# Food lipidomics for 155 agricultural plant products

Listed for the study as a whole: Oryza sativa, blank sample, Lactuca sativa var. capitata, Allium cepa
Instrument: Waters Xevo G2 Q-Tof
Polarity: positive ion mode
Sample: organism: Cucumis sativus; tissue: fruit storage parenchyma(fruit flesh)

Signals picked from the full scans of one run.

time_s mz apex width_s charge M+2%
558 853.804 1.2e3 4 - -
558 689.630 4.1e2 6 - -
558 824.765 4.0e2 2 - -
558 893.803 4.8e2 1 - -
558 966.846 5.2e2 2 - -
558 749.691 4.4e2 3 - -
558 708.654 3.9e2 1 - -
558 165.140 3.6e2 2 - -
558 715.511 3.5e2 2 - -
558 139.123 6.0e2 6 - -
558 879.806 5.6e2 2 - -
559 167.038 4.1e2 1 - -
559 707.661 6.6e2 6 - -
559 761.690 5.4e2 3 - -
559 392.288 5.8e2 2 - -
559 450.350 5.8e2 2 - -
559 780.544 4.0e2 2 - -
559 693.430 4.0e2 2 - -
559 997.868 3.4e2 2 - -
560 735.663 9.5e2 3 - -
560 678.614 8.6e2 3 - -
560 734.669 3.9e2 3 - -
560 147.927 7.7e2 2 - -
560 707.630 5.6e2 3 - -
560 692.644 4.8e2 2 - -
560 761.678 4.6e2 2 - -
560 756.554 4.0e2 4 - -
560 881.811 3.3e2 1 - -
560 712.488 1.2e3 3 1 -
560 125.106 6.6e2 7 - -
560 920.856 3.5e2 3 - -
561 763.701 9.9e2 2 - -
561 679.625 4.1e2 2 - -
561 713.470 4.1e2 2 - -
561 710.476 3.8e2 4 - -
561 1371.272 1.3e3 5 - -
561 1398.285 9.6e2 5 - -
561 395.362 6.2e2 2 - -
561 810.750 3.4e2 5 - -
561 338.336 3.3e2 2 - -
561 736.697 1.3e3 4 - -
561 748.700 9.4e2 2 - -
561 695.466 4.6e2 4 - -
561 219.177 3.6e2 2 - -
561 167.035 3.5e2 4 - -
561 281.244 3.2e2 3 - -
562 1372.266 1.2e3 4 - -
562 114.090 7.3e2 5 - -
562 125.110 4.5e2 2 - -
562 879.822 8.7e2 4 - -
562 905.836 5.8e2 1 - -
562 279.157 4.3e2 2 - -
562 785.511 4.1e2 3 - -
562 1371.221 7.0e2 2 - -
562 1377.223 4.6e2 2 - -
562 758.562 4.1e2 2 - -
562 1399.251 3.4e2 3 - -
562 838.789 3.3e2 2 - -
562 714.519 5.0e2 4 1 -
562 734.696 4.2e2 3 - -
563 735.656 6.2e2 2 - -
563 693.413 4.0e2 2 - -
563 1373.275 5.9e2 5 - -
563 673.479 3.8e2 2 - -
563 419.316 3.4e2 2 - -
563 740.701 6.5e2 1 - -
563 737.679 5.0e2 2 - -
563 735.672 8.1e2 8 - -
563 737.693 8.1e2 3 - -
563 199.169 6.3e2 1 - -
563 114.095 4.1e2 2 - -
563 679.634 4.0e2 3 - -
564 395.361 6.2e2 2 - -
564 545.511 4.7e2 5 - -
564 819.754 3.8e2 2 - -
564 710.479 4.2e2 2 - -
564 678.627 9.6e2 2 - -
564 780.540 4.0e2 5 - -
564 279.162 3.2e2 2 - -
565 904.834 9.7e2 1 - -
565 819.769 8.6e2 3 - -
565 762.709 8.0e2 3 - -
565 151.121 4.8e2 2 - -
565 758.583 3.8e2 4 - -
565 955.837 3.6e2 2 - -
565 1398.323 3.3e2 1 - -
565 761.689 4.2e2 2 - -
565 191.177 4.0e2 2 - -
565 756.558 3.6e2 4 - -
565 818.773 1.3e3 4 - -
565 762.723 1.1e3 2 - -
565 151.125 4.3e2 2 - -
565 824.746 4.2e2 2 - -
565 715.573 3.6e2 4 - -
566 395.368 5.4e2 6 - -
566 906.839 5.0e2 2 - -
566 209.080 4.8e2 3 - -
566 810.738 3.7e2 3 - -
566 737.702 4.3e2 3 - -
566 844.775 3.6e2 1 - -
